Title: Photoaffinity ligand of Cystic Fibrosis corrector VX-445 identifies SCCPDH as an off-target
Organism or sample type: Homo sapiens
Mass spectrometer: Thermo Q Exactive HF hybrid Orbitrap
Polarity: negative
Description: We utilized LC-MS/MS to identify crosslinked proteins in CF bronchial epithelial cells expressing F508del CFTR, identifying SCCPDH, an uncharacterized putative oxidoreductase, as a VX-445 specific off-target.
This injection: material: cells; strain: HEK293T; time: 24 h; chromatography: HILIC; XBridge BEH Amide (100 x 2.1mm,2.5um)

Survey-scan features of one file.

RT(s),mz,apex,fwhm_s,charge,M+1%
264,140.975,2.6e4,8,-,-
265,134.864,1.5e5,12,-,-
265,524.300,1.1e5,5,1,28
265,187.072,8.3e4,4,-,-
265,299.016,3.9e4,11,-,-
265,194.905,3.9e4,6,-,-
265,174.953,3.0e4,5,-,-
265,288.908,2.7e4,7,-,-
265,197.818,2.6e4,3,-,-
265,463.022,2.5e4,8,-,-
265,261.813,1.3e5,11,-,-
265,221.903,1.3e5,15,-,-
265,208.934,1.2e5,7,-,-
265,195.815,9.5e4,9,-,-
265,340.683,8.9e4,8,-,-
265,338.686,5.5e4,6,-,-
265,286.912,3.9e4,6,-,-
265,367.003,3.7e4,15,-,-
265,297.823,3.7e4,7,-,-
265,177.903,3.4e4,8,-,-
265,151.873,3.3e4,9,-,-
265,232.924,2.5e4,6,-,-
265,449.007,2.5e4,9,-,-
265,185.006,2.5e4,8,-,-
265,274.996,2.4e4,1,-,-
265,154.868,6.3e4,7,-,-
265,304.707,5.1e4,6,-,-
265,210.931,4.8e4,4,-,-
265,213.871,2.7e4,14,-,-
265,154.992,2.4e4,5,-,-
265,106.041,2.2e5,2,-,-
265,132.946,1.2e5,11,-,-
265,118.899,3.1e4,4,-,-
265,177.844,3.0e4,9,-,-
265,306.704,2.7e4,6,-,-
266,100.933,1.2e5,9,-,-
266,165.836,5.4e4,10,-,-
266,213.879,5.1e4,7,-,-
266,194.988,2.3e4,4,-,-
266,137.873,8.6e4,7,-,-
266,176.836,5.3e4,7,-,-
266,144.923,3.8e4,7,-,-
266,136.891,2.0e5,9,-,-
266,202.997,3.6e4,6,-,-
266,285.814,3.0e4,8,-,-
266,150.041,2.8e4,8,-,-
266,387.010,2.7e4,3,-,-
267,135.894,7.1e4,6,-,-
267,267.010,4.8e4,10,-,-
267,156.865,4.8e4,6,-,-
267,191.816,4.7e4,6,-,-
267,132.899,4.1e4,6,-,-
267,122.886,2.6e4,9,-,-
267,263.889,2.4e4,15,-,-
267,315.833,9.2e4,10,-,-
267,157.862,6.3e4,8,-,-
267,220.987,4.6e4,5,-,-
267,169.833,4.0e4,6,-,-
267,252.994,3.8e4,14,-,-
267,216.853,3.0e4,8,-,-
267,175.839,2.7e4,7,-,-
267,333.018,2.5e4,9,-,-
267,142.972,2.3e4,6,-,-
267,159.844,2.2e5,3,-,-
267,211.874,4.0e4,14,-,-
267,172.957,3.4e4,6,-,-
267,173.842,3.0e4,12,-,-
267,283.817,2.8e4,8,-,-
267,180.859,2.5e4,10,-,-
267,268.901,2.4e4,5,-,-
267,139.870,4.9e4,12,-,-
267,337.029,2.4e4,7,-,-
268,253.827,1.9e5,12,-,-
268,170.833,7.7e4,9,-,-
268,197.802,7.6e4,6,-,-
268,299.866,4.8e4,14,-,-
268,137.891,2.8e4,7,-,-
268,144.869,2.7e4,12,-,-
268,191.019,2.6e4,6,-,-
268,232.932,2.5e4,2,-,-
268,152.871,2.4e4,4,-,-
268,115.920,2.4e4,4,-,-
268,256.822,2.0e5,12,1,22
268,200.805,1.5e5,17,-,-
268,78.959,1.2e5,11,-,-
268,136.862,7.5e4,6,-,-
268,195.816,7.5e4,6,-,-
268,285.000,5.0e4,13,-,-
268,302.710,3.1e4,5,-,-
268,249.019,2.6e4,11,-,-
268,344.677,4.1e4,4,-,-
268,232.853,3.4e4,4,-,-
268,128.891,3.3e4,13,-,-
268,132.867,2.6e5,4,-,-
268,221.842,1.8e5,12,-,-
268,197.802,9.8e4,4,-,-
268,260.816,6.9e4,12,-,-
268,162.834,3.7e4,1,-,-
268,167.836,3.6e4,4,-,-
268,222.903,2.3e4,7,-,-
269,162.844,2.6e4,2,-,-
269,317.830,5.9e4,9,-,-
269,199.810,5.0e4,5,-,-
269,185.038,3.0e4,3,-,-
269,197.860,2.6e4,16,-,-
269,166.017,1.1e5,9,-,-
269,96.922,8.9e4,15,-,-
269,170.833,5.6e4,2,-,-
269,297.869,5.4e4,3,-,-
269,172.830,4.0e4,13,-,-
269,349.013,4.0e4,13,-,-
269,346.056,2.7e4,8,-,-
269,177.912,5.4e4,15,-,-
269,188.981,3.0e4,10,-,-
270,261.892,3.6e4,7,-,-
270,215.023,2.4e4,3,-,-
270,196.811,2.3e5,8,-,-
270,170.829,3.4e4,9,-,-
270,168.831,1.8e5,12,-,-
270,172.842,1.6e5,12,-,-
270,70.946,1.0e5,11,-,-
270,104.025,2.3e4,2,-,-
270,159.845,2.5e5,4,-,-
270,174.839,1.7e5,8,-,-
270,199.799,4.9e4,6,-,-
270,119.907,3.8e4,4,-,-
271,116.003,1.6e5,3,-,-
271,116.928,1.2e5,13,-,-
271,72.943,8.0e4,8,-,-
271,216.853,3.2e4,2,-,-
271,233.918,2.4e4,4,-,-
271,164.837,2.0e5,13,1,8
271,150.886,5.5e4,5,-,-
271,171.946,3.2e4,3,-,-
271,168.836,3.2e4,2,-,-
271,130.888,3.0e4,8,-,-
271,152.883,5.9e4,5,-,-
271,215.868,5.5e4,6,-,-
271,154.928,4.6e4,3,-,-
272,118.000,1.1e5,4,-,-
272,197.038,5.4e4,4,-,-
272,223.900,4.7e4,15,-,-
272,280.070,4.7e4,3,-,-
272,203.844,4.1e4,3,-,-
272,256.994,3.6e4,4,-,-
272,119.997,2.5e4,2,-,-
272,198.808,2.5e5,3,-,-
272,127.869,2.2e5,4,-,-
272,181.837,1.9e5,3,-,-
272,209.833,1.8e5,4,-,-
272,179.840,1.8e5,3,-,-
272,213.889,5.8e4,4,-,-
272,199.035,5.8e4,3,-,-
272,278.073,3.3e4,3,-,-
272,201.032,2.5e4,4,-,-
272,123.877,2.3e4,4,-,-
272,282.067,2.3e4,3,-,-
272,129.866,3.3e4,4,-,-
272,197.803,6.9e4,2,-,-
272,161.849,5.2e4,5,-,-
272,195.806,5.0e4,3,-,-
272,211.830,2.4e4,2,-,-
273,183.834,5.3e4,4,-,-
273,217.865,3.4e4,6,-,-
273,195.806,6.5e4,4,-,-
273,443.678,4.4e4,3,-,-
273,215.886,4.4e4,4,-,-
273,195.817,4.1e4,6,-,-
273,467.715,2.7e4,3,-,-
273,445.675,2.7e4,2,-,-
273,441.681,6.0e4,3,-,-
273,439.684,5.9e4,3,-,-
273,471.710,2.8e4,2,-,-
273,469.713,4.5e4,2,-,-
274,356.999,2.5e4,35,-,-
275,317.830,5.7e4,4,1,13
275,146.938,3.5e4,16,-,-
276,315.833,6.8e4,5,-,-
276,102.957,4.2e4,5,-,-
276,126.880,3.1e4,5,-,-
276,119.946,2.6e4,7,-,-
277,189.858,2.9e4,6,-,-
277,192.928,2.8e4,11,-,-
277,132.867,1.7e5,7,-,-
277,190.928,5.5e4,12,-,-
277,187.861,5.0e4,7,-,-
277,146.982,2.7e4,4,-,-
277,116.928,1.7e5,2,-,-
277,170.833,3.3e4,4,-,-
278,169.833,2.5e4,4,-,-
278,100.933,1.6e5,2,-,-
278,134.894,7.0e4,1,-,-
278,171.946,6.4e4,3,-,-
278,115.920,5.7e4,2,-,-
278,144.923,5.2e4,2,-,-
278,99.926,3.9e4,2,-,-
278,213.880,3.5e4,4,-,-
278,167.836,3.0e4,3,-,-
278,136.891,2.4e4,1,-,-
278,168.836,2.3e4,4,-,-
279,267.997,2.8e4,6,-,-
280,246.015,3.1e4,6,-,-
280,136.862,4.5e4,8,-,-
280,278.026,3.8e4,6,-,-
280,399.102,3.4e4,4,-,-
281,210.038,5.5e4,6,1,12
281,421.084,2.6e4,4,-,-
281,282.979,2.5e4,6,-,-
281,190.060,2.3e4,6,-,-
281,128.035,1.5e5,7,-,-
281,144.066,8.0e4,7,1,7
281,256.044,3.3e4,7,-,-
281,326.050,2.5e4,4,-,-
282,231.014,2.3e4,4,-,-
282,182.990,3.4e4,6,-,-
282,287.982,3.3e4,5,-,-
282,71.014,2.8e4,6,-,-
282,102.056,2.4e4,5,-,-
283,599.321,2.6e5,6,1,27
283,170.045,4.7e4,7,-,-
286,271.062,1.2e5,9,1,12
286,597.306,5.1e4,5,-,-
286,286.996,2.5e4,16,-,-
286,192.989,2.5e4,54,-,-
286,154.992,2.3e4,23,-,-
287,152.996,4.0e4,40,-,-
287,455.014,2.9e4,41,-,-
287,432.173,4.2e4,7,-,-
287,146.965,4.0e4,12,-,-
287,342.076,3.2e4,12,-,-
287,264.060,4.8e4,9,-,-
287,186.998,2.3e4,18,-,-
288,136.862,2.7e4,5,-,-
288,162.838,1.6e5,1,-,-
288,160.841,1.5e5,1,-,-
288,413.210,6.5e4,7,-,-
288,349.013,3.4e4,23,-,-
288,142.050,3.1e4,4,-,-
288,410.192,2.4e4,7,-,-
288,274.089,1.8e5,10,-,-
288,94.995,4.4e4,18,-,-
288,393.035,4.2e4,8,-,-
288,271.070,3.6e4,10,-,-
289,171.115,2.7e5,3,-,-
289,203.082,2.6e5,8,1,12
289,147.044,5.1e4,8,-,-
289,205.095,2.7e4,6,-,-
289,435.192,1.1e5,7,1,30
289,355.020,3.9e4,26,-,-
289,337.029,3.1e4,14,-,-
289,194.988,2.8e4,41,-,-
289,116.050,7.2e4,8,-,-
289,308.998,3.5e4,46,-,-
289,367.004,3.3e4,21,-,-
289,142.992,2.5e4,18,-,-
289,503.180,2.4e4,8,-,-
289,351.005,4.0e4,7,-,-
289,276.991,2.7e4,32,-,-
289,358.995,2.4e4,44,-,-
290,571.290,6.6e4,4,1,27
290,323.013,4.5e4,22,-,-
290,437.023,2.8e4,20,-,-
290,223.020,2.4e4,11,-,-
290,146.045,5.4e4,6,-,-
290,226.995,3.8e4,22,-,-
290,423.007,2.7e4,48,-,-
290,401.213,2.5e4,7,-,-
290,173.118,2.3e4,7,-,-
290,207.107,6.0e4,8,-,-
290,409.217,3.9e4,5,-,-
290,188.998,2.9e4,44,-,-
290,174.128,2.5e4,8,-,-
290,127.000,2.4e4,12,-,-
290,249.019,2.5e4,9,-,-
291,129.019,6.0e4,10,-,-
291,144.991,5.2e4,20,-,-
291,130.992,4.4e4,39,-,-
291,209.004,4.2e4,13,-,-
291,116.995,2.6e4,16,-,-
291,233.004,2.4e4,31,-,-
291,300.991,2.4e4,32,-,-
291,267.010,4.4e4,19,-,-
291,273.017,4.2e4,15,-,-
291,235.003,3.7e4,20,-,-
291,162.982,2.9e4,6,-,-
291,368.999,2.8e4,38,-,-
291,305.023,2.7e4,18,-,-
291,469.029,2.6e4,20,-,-
291,463.023,2.5e4,19,-,-
291,291.007,5.3e4,24,-,-
291,232.932,4.4e4,12,1,21
291,299.016,3.4e4,17,-,-
291,401.005,2.6e4,40,-,-
291,238.995,2.5e4,16,-,-
291,185.006,2.5e4,12,-,-
291,359.056,1.8e5,8,1,10
291,154.088,1.6e5,8,-,-
291,92.996,1.1e5,24,-,-
291,259.001,4.9e4,21,-,-
291,181.991,4.1e4,7,-,-
291,202.997,3.2e4,9,-,-
291,391.001,2.7e4,43,-,-
291,162.998,2.5e4,24,-,-
291,223.000,2.5e4,58,-,-
291,486.180,2.4e4,6,-,-
291,258.110,2.3e4,4,-,-
292,176.998,4.0e4,14,-,-
292,405.017,3.2e4,42,-,-
292,336.993,3.1e4,28,-,-
292,180.989,2.9e4,42,-,-
292,383.015,2.8e4,20,-,-
292,268.110,2.7e4,8,-,-
292,317.007,4.1e4,20,-,-
292,179.056,2.6e4,7,-,-
292,131.009,2.5e4,4,-,-
292,187.941,9.6e4,13,-,-
292,174.126,4.0e4,8,-,-
292,128.996,3.0e4,23,-,-
292,387.026,3.0e4,20,-,-
292,172.957,2.8e4,9,-,-
292,352.186,2.5e4,5,-,-
293,100.933,1.3e5,6,-,-
293,341.004,5.1e4,40,-,-
293,241.010,4.5e4,19,-,-
293,319.002,3.1e4,24,-,-
293,333.018,2.8e4,14,-,-
293,117.928,2.7e4,13,-,-
293,229.937,2.5e4,9,-,-
293,215.033,3.5e4,7,-,-
293,99.926,3.4e4,4,-,-
293,327.066,3.0e4,4,-,-
293,116.928,2.4e5,13,-,-
293,216.853,2.6e4,4,-,-
293,232.059,6.7e4,11,-,-
293,255.044,3.1e4,4,-,-
294,130.087,1.5e5,2,-,-
294,170.987,5.0e4,42,-,-
294,101.024,2.8e4,8,-,-
295,308.097,4.3e4,6,-,-
295,269.055,3.8e4,5,-,-
295,230.080,2.3e4,5,-,-
295,160.841,8.9e4,1,-,-
295,162.838,7.5e4,1,-,-
295,94.995,4.2e4,25,-,-
295,320.998,2.4e4,33,-,-
295,145.014,6.3e4,9,-,-
296,91.030,2.5e4,11,-,-
296,154.062,7.5e4,5,-,-
296,351.009,2.9e4,28,-,-
297,283.001,2.5e4,43,-,-
298,106.040,5.2e4,1,-,-
298,134.894,2.6e4,2,-,-
299,431.016,2.6e4,23,-,-
300,242.028,6.9e4,7,-,-
300,188.981,3.8e4,8,-,-
300,112.040,8.5e4,6,-,-
300,334.998,3.0e4,20,-,-
300,381.019,2.8e4,6,-,-
300,156.030,7.1e4,6,-,-
300,115.003,6.9e4,5,-,-
300,349.089,5.3e4,4,-,-
300,220.988,4.5e4,7,-,-
300,114.019,1.4e5,6,-,-
300,285.001,4.2e4,20,-,-
300,132.029,3.1e4,5,-,-
301,399.010,2.8e4,20,-,-
301,273.966,1.2e5,6,1,6
301,175.037,5.4e4,6,-,-
301,568.101,7.5e4,4,1,20
301,393.053,6.7e4,6,-,-
301,268.963,8.1e4,6,-,-
301,252.994,4.1e4,7,-,-
303,174.045,6.5e4,3,-,-
304,264.010,8.6e4,8,-,-
304,415.035,2.7e4,10,-,-
304,259.018,2.5e4,9,-,-
304,243.062,4.8e4,6,-,-
306,325.065,3.6e4,3,-,-
306,197.066,6.3e4,15,-,-
306,134.865,4.4e4,13,-,-
307,347.047,4.1e4,6,-,-
308,279.060,2.4e5,4,1,12
308,280.104,5.5e4,5,-,-
308,308.099,5.8e4,7,-,-
308,247.994,2.7e4,5,-,-
308,246.934,2.7e4,3,-,-
308,227.960,8.8e4,4,-,-
308,257.078,6.7e4,4,-,-
308,213.013,8.4e4,6,-,-
308,430.084,4.2e4,4,1,15
309,132.867,1.1e5,14,-,-
309,134.864,7.0e4,13,-,-
309,253.908,3.5e4,5,-,-
309,196.022,1.7e5,7,1,8
309,162.838,6.1e4,8,-,-
309,136.862,3.5e4,13,-,-
309,160.841,5.9e4,8,-,-
310,185.993,5.8e4,6,-,-
310,171.946,3.8e4,12,-,-
310,134.894,2.7e4,5,-,-
